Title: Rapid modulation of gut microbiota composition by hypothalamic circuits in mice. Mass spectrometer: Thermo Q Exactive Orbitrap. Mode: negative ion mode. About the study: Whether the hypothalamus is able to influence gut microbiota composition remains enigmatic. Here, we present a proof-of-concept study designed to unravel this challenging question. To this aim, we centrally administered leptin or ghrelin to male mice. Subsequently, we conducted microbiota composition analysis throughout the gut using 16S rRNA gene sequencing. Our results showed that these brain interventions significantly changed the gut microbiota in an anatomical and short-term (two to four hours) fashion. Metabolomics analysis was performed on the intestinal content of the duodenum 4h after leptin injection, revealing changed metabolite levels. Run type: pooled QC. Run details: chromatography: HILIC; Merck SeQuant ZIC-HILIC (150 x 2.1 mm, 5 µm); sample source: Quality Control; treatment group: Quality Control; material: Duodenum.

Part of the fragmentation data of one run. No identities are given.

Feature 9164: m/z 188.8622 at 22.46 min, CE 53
['52.006': 0.108, '61.988': 1.000, '91.993': 0.180, '110.036': 0.134, '124.893': 0.277, '130.998': 0.131, '142.870': 0.190]

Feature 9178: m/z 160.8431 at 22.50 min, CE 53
['99.845': 0.025, '108.726': 0.023, '160.843': 1.000]

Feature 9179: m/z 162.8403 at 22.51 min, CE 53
['61.988': 0.086, '78.101': 0.026, '120.405': 0.028, '162.841': 1.000]

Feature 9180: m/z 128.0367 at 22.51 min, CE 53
['53.144': 0.026, '60.073': 0.028, '60.678': 0.027, '85.577': 0.032, '91.989': 0.040, '114.406': 0.034, '118.252': 0.040, '128.037': 1.000]

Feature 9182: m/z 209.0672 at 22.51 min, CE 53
['50.480': 0.266, '54.475': 0.304, '56.410': 0.293, '57.312': 0.261, '61.988': 1.000, '89.303': 0.287, '92.240': 0.300, '107.470': 0.360, '113.454': 0.324, '122.224': 0.313, '190.194': 0.334]

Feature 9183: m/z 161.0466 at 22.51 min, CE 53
['59.014': 1.000, '61.988': 0.722, '69.947': 0.833]

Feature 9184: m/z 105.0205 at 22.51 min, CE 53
['51.624': 0.116, '51.899': 0.119, '56.115': 0.119, '59.014': 1.000, '72.942': 0.123]

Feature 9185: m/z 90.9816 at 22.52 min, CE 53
['50.065': 0.806, '52.898': 0.929, '61.647': 0.981, '63.184': 1.000, '69.298': 0.987]

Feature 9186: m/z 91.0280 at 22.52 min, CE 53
['54.414': 0.997, '61.851': 1.000]

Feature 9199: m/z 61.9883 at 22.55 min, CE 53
['61.988': 1.000]

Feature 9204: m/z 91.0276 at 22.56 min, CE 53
['62.603': 1.000, '80.760': 0.950]

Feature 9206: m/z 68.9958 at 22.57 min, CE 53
['58.303': 1.000]
